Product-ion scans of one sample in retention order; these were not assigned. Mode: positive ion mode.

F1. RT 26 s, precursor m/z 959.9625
Mass | Int. (%)
159.024 | 20
297.074 | 16
311.044 | 11
325.100 | 15
515.102 | 17
580.002 | 12
771.552 | 15
922.007 | 14
922.061 | 16
959.960 | 100

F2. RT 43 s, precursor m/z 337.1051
Mass | Int. (%)
89.059 | 10
133.086 | 18
164.978 | 11
204.956 | 11
217.969 | 11
256.952 | 10
281.007 | 13
291.005 | 14
333.011 | 13
337.106 | 100

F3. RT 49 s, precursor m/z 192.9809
Mass | Int. (%)
100.986 | 9
132.960 | 7
148.993 | 12
164.983 | 34
166.989 | 8
170.970 | 8
174.993 | 16
183.019 | 11
187.999 | 8
192.980 | 100

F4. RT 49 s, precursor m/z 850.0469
Mass | Int. (%)
244.001 | 9
291.084 | 12
410.402 | 12
580.857 | 10
654.344 | 9
759.392 | 10
807.880 | 9
808.002 | 100
808.999 | 30
850.036 | 28

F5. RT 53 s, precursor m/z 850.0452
Mass | Int. (%)
182.967 | 8
295.260 | 10
411.925 | 10
419.856 | 9
502.788 | 10
557.434 | 10
724.003 | 11
808.004 | 100
808.991 | 24
850.035 | 22

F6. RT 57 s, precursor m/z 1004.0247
Mass | Int. (%)
83.021 | 9
152.058 | 11
540.318 | 8
595.981 | 10
809.934 | 9
865.297 | 8
943.902 | 9
943.985 | 100
944.991 | 12
946.007 | 9

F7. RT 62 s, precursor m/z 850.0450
Mass | Int. (%)
246.927 | 9
299.923 | 18
543.967 | 20
671.607 | 12
675.977 | 9
707.425 | 11
749.346 | 11
807.997 | 100
809.007 | 34
850.050 | 31

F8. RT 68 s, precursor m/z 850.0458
Mass | Int. (%)
176.001 | 7
359.943 | 9
520.986 | 6
566.440 | 11
582.442 | 7
675.980 | 18
693.997 | 8
807.996 | 100
808.996 | 16
850.052 | 17

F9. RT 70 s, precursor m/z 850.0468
Mass | Int. (%)
543.972 | 8
544.941 | 9
576.806 | 11
618.525 | 8
659.885 | 8
675.977 | 21
678.509 | 8
808.004 | 100
809.013 | 19
850.051 | 32

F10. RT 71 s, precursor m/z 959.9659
Mass | Int. (%)
132.989 | 19
386.950 | 15
395.101 | 11
438.964 | 12
454.977 | 11
629.246 | 11
688.785 | 15
880.084 | 12
922.007 | 30
959.965 | 100

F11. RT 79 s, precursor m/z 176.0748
Mass | Int. (%)
76.022 | 13
86.990 | 24
112.029 | 18
149.007 | 11
153.013 | 15
158.873 | 13
159.049 | 16
161.046 | 16
167.018 | 12
176.073 | 100

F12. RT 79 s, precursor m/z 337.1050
Mass | Int. (%)
120.082 | 11
143.103 | 11
145.053 | 10
152.059 | 10
279.073 | 14
296.967 | 11
306.911 | 15
322.058 | 12
325.720 | 11
337.108 | 100

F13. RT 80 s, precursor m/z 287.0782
Mass | Int. (%)
97.028 | 11
112.051 | 98
113.056 | 8
136.021 | 5
136.062 | 100
136.087 | 4
151.127 | 4
204.992 | 4
254.061 | 5
283.175 | 4

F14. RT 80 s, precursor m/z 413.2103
Mass | Int. (%)
129.104 | 12
136.064 | 17
156.053 | 7
185.096 | 8
266.167 | 9
277.002 | 9
355.695 | 11
356.198 | 16
404.204 | 17
413.214 | 100

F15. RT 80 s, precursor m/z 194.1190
Mass | Int. (%)
86.096 | 9
97.102 | 16
113.037 | 5
135.043 | 45
146.100 | 9
146.974 | 9
148.995 | 11
156.951 | 10
164.982 | 8
194.120 | 100

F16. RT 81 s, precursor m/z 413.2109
Mass | Int. (%)
110.074 | 7
112.053 | 8
136.062 | 26
152.054 | 7
185.096 | 10
248.150 | 7
348.070 | 7
355.698 | 7
404.720 | 7
413.213 | 100

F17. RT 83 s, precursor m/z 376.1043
Mass | Int. (%)
84.044 | 24
127.089 | 17
136.039 | 18
136.062 | 100
158.016 | 15
201.127 | 25
209.093 | 16
246.117 | 17
345.176 | 20
376.101 | 20

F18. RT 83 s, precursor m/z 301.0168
Mass | Int. (%)
136.063 | 50
185.084 | 17
186.091 | 61
204.037 | 9
219.043 | 8
221.059 | 100
222.060 | 11
223.056 | 25
264.090 | 8
301.014 | 35

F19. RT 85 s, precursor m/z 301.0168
Mass | Int. (%)
86.099 | 4
98.084 | 3
185.083 | 8
186.089 | 41
204.033 | 5
221.060 | 100
222.063 | 15
223.060 | 14
231.094 | 5
301.015 | 25

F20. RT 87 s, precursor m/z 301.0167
Mass | Int. (%)
86.098 | 16
104.055 | 13
185.083 | 41
186.090 | 26
221.061 | 100
222.063 | 17
223.051 | 15
278.077 | 12
295.119 | 14
301.016 | 51

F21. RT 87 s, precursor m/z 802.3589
Mass | Int. (%)
86.098 | 10
185.093 | 8
326.169 | 13
344.203 | 9
454.229 | 27
459.188 | 10
460.184 | 10
519.633 | 9
560.764 | 8
802.363 | 100

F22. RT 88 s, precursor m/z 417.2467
Mass | Int. (%)
86.097 | 8
110.071 | 7
115.085 | 5
129.102 | 7
130.052 | 5
173.126 | 6
175.121 | 9
271.174 | 5
369.209 | 5
417.245 | 100

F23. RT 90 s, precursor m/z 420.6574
Mass | Int. (%)
129.100 | 8
152.058 | 11
341.116 | 12
341.885 | 9
363.147 | 41
382.660 | 8
418.143 | 9
418.226 | 9
418.251 | 11
420.657 | 100

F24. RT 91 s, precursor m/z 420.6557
Mass | Int. (%)
98.062 | 31
129.102 | 28
169.101 | 24
237.134 | 26
315.114 | 28
363.143 | 30
411.650 | 22
418.235 | 27
419.040 | 22
420.659 | 100

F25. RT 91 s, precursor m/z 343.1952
Mass | Int. (%)
110.071 | 60
120.082 | 81
155.080 | 48
166.085 | 49
171.076 | 51
177.102 | 52
278.151 | 100
284.147 | 81
318.126 | 57
335.184 | 52

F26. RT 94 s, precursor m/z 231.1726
Mass | Int. (%)
86.096 | 19
116.070 | 13
121.984 | 12
129.980 | 11
161.019 | 13
190.010 | 12
197.006 | 19
208.975 | 13
215.086 | 13
231.169 | 100

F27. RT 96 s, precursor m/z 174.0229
Mass | Int. (%)
93.018 | 7
114.926 | 6
128.018 | 20
146.060 | 7
148.083 | 7
150.013 | 16
150.039 | 8
151.015 | 8
162.015 | 8
174.024 | 100

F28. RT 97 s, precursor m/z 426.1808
Mass | Int. (%)
110.072 | 100
120.080 | 9
129.103 | 8
253.137 | 10
311.081 | 9
311.117 | 22
391.147 | 8
402.175 | 9
424.505 | 10
426.180 | 87

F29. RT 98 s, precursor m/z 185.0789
Mass | Int. (%)
84.958 | 6
127.044 | 10
137.027 | 9
142.960 | 6
157.090 | 11
160.972 | 8
162.032 | 12
163.013 | 8
167.032 | 11
185.081 | 100

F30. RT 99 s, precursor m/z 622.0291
Mass | Int. (%)
196.024 | 4
244.131 | 4
245.916 | 4
291.939 | 4
476.011 | 4
539.994 | 8
541.917 | 4
558.019 | 7
618.564 | 4
622.026 | 100

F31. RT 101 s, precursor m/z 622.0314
Mass | Int. (%)
129.104 | 14
244.092 | 16
315.133 | 6
331.954 | 6
521.271 | 8
521.767 | 7
540.004 | 10
618.315 | 6
619.317 | 7
622.029 | 100

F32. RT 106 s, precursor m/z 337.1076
Mass | Int. (%)
120.078 | 18
170.150 | 14
181.941 | 11
207.086 | 10
215.128 | 15
238.063 | 10
272.178 | 11
313.112 | 13
315.137 | 20
337.106 | 100

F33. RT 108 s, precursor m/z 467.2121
Mass | Int. (%)
84.082 | 20
118.084 | 23
141.066 | 23
152.068 | 18
187.077 | 21
187.108 | 18
205.118 | 100
206.114 | 28
245.080 | 18
467.210 | 28

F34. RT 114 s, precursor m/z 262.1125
Mass | Int. (%)
132.011 | 16
170.096 | 16
185.030 | 16
186.996 | 19
211.022 | 16
221.050 | 17
232.117 | 16
233.082 | 15
254.118 | 16
262.113 | 100

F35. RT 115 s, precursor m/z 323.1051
Mass | Int. (%)
120.080 | 16
132.011 | 27
146.099 | 42
148.007 | 15
192.106 | 100
254.106 | 14
308.043 | 16
315.842 | 13
320.681 | 18
321.133 | 14

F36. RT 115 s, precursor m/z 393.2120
Mass | Int. (%)
84.080 | 10
88.039 | 12
169.026 | 10
275.126 | 9
300.102 | 9
377.969 | 13
380.800 | 9
388.431 | 9
391.197 | 12
393.212 | 100

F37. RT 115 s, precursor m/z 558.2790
Mass | Int. (%)
129.100 | 21
229.121 | 21
231.099 | 100
232.102 | 28
268.158 | 10
328.191 | 13
404.024 | 12
448.175 | 14
555.538 | 11
558.287 | 45

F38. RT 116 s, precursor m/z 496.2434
Mass | Int. (%)
102.054 | 29
120.078 | 29
129.103 | 62
159.078 | 70
159.114 | 29
225.094 | 54
275.171 | 29
310.138 | 42
466.271 | 100
494.274 | 64

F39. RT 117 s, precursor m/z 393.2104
Mass | Int. (%)
86.096 | 8
129.105 | 6
149.074 | 5
173.096 | 7
214.116 | 7
228.905 | 5
244.087 | 6
360.197 | 5
391.199 | 10
393.210 | 100

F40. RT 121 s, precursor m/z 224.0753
Mass | Int. (%)
120.080 | 9
135.027 | 22
136.013 | 6
141.956 | 7
159.959 | 8
179.015 | 7
182.947 | 9
195.016 | 12
203.928 | 8
224.075 | 100

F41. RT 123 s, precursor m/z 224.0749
Mass | Int. (%)
115.038 | 8
120.085 | 6
135.029 | 19
159.967 | 17
182.948 | 12
183.952 | 10
200.002 | 8
200.974 | 12
207.049 | 8
224.078 | 100

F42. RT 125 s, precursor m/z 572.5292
Mass | Int. (%)
84.048 | 22
186.092 | 15
200.112 | 21
414.478 | 17
483.468 | 17
518.257 | 17
526.507 | 100
558.860 | 19
569.850 | 19
570.320 | 17

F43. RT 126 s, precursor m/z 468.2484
Mass | Int. (%)
86.096 | 100
106.049 | 24
129.104 | 49
226.121 | 27
309.154 | 24
314.136 | 34
331.160 | 23
344.191 | 53
429.912 | 20
468.249 | 22

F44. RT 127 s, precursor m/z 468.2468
Mass | Int. (%)
86.095 | 100
120.081 | 37
129.102 | 44
216.102 | 29
226.118 | 43
286.163 | 25
314.138 | 44
344.188 | 78
415.238 | 31
459.260 | 31

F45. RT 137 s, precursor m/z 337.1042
Mass | Int. (%)
111.080 | 12
116.053 | 14
159.077 | 23
179.050 | 11
214.080 | 11
217.072 | 14
264.993 | 14
265.116 | 13
335.174 | 11
337.106 | 100

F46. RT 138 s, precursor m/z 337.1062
Mass | Int. (%)
102.058 | 14
172.063 | 11
179.051 | 14
184.114 | 11
200.116 | 11
263.012 | 17
282.208 | 13
326.168 | 11
331.217 | 12
337.106 | 100

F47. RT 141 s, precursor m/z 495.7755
Mass | Int. (%)
86.096 | 14
116.073 | 7
146.061 | 13
170.061 | 8
315.903 | 7
447.274 | 8
480.247 | 7
487.899 | 9
492.768 | 7
495.777 | 100

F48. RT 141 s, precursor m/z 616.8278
Mass | Int. (%)
129.099 | 11
175.116 | 9
197.092 | 16
287.942 | 10
331.132 | 17
351.959 | 11
400.854 | 9
503.332 | 9
590.371 | 13
616.831 | 100

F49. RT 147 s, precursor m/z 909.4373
Mass | Int. (%)
207.951 | 16
244.095 | 50
299.161 | 15
315.130 | 42
414.206 | 19
483.224 | 26
582.284 | 21
823.806 | 13
905.967 | 15
909.433 | 100

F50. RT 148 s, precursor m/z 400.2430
Mass | Int. (%)
102.058 | 18
120.080 | 84
143.120 | 100
171.109 | 31
173.104 | 17
201.122 | 19
343.878 | 21
344.208 | 24
393.218 | 20
396.488 | 20

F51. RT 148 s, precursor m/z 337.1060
Mass | Int. (%)
129.098 | 12
140.999 | 9
187.030 | 10
225.151 | 10
261.026 | 9
305.167 | 11
313.070 | 11
317.070 | 9
335.145 | 17
337.104 | 100

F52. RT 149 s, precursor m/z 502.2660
Mass | Int. (%)
86.060 | 53
86.097 | 100
104.054 | 94
120.081 | 44
129.099 | 59
201.138 | 63
213.091 | 60
215.107 | 45
497.779 | 48
498.275 | 56

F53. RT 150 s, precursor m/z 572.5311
Mass | Int. (%)
129.107 | 26
227.105 | 14
519.730 | 22
526.510 | 100
552.229 | 24
569.314 | 79
569.794 | 21
570.303 | 23
570.334 | 49
570.804 | 21

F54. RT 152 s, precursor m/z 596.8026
Mass | Int. (%)
95.065 | 6
120.083 | 9
157.097 | 6
183.147 | 6
227.145 | 9
262.068 | 8
452.780 | 6
591.337 | 8
594.783 | 7
596.800 | 100

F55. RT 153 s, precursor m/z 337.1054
Mass | Int. (%)
86.092 | 11
138.130 | 10
155.065 | 10
166.083 | 8
190.086 | 9
244.987 | 10
261.136 | 15
317.166 | 9
335.142 | 15
337.106 | 100

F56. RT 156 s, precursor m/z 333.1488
Mass | Int. (%)
82.029 | 5
97.011 | 10
149.058 | 7
155.016 | 5
212.109 | 12
230.120 | 10
239.984 | 6
255.066 | 12
317.164 | 7
333.147 | 100

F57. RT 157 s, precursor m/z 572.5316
Mass | Int. (%)
131.004 | 16
229.936 | 15
243.141 | 16
451.275 | 12
454.038 | 12
456.431 | 16
507.498 | 15
526.512 | 100
527.003 | 16
527.186 | 20

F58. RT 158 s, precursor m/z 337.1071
Mass | Int. (%)
172.077 | 12
172.155 | 9
226.072 | 11
227.035 | 11
236.071 | 10
255.066 | 45
256.069 | 15
309.871 | 9
335.022 | 44
337.110 | 100

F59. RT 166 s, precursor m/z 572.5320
Mass | Int. (%)
131.004 | 17
149.012 | 22
167.024 | 18
213.094 | 16
473.079 | 17
526.446 | 20
526.508 | 100
527.004 | 32
551.230 | 20
569.304 | 20

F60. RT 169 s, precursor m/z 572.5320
Mass | Int. (%)
86.096 | 26
129.105 | 16
149.015 | 19
452.940 | 16
485.973 | 14
526.508 | 100
527.013 | 51
560.552 | 15
569.318 | 14
569.631 | 21

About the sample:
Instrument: maXis
Preparation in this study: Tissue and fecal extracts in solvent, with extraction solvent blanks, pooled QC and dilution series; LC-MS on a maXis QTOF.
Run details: run type: pooled QC
Data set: CalTech murine model autism study
Repository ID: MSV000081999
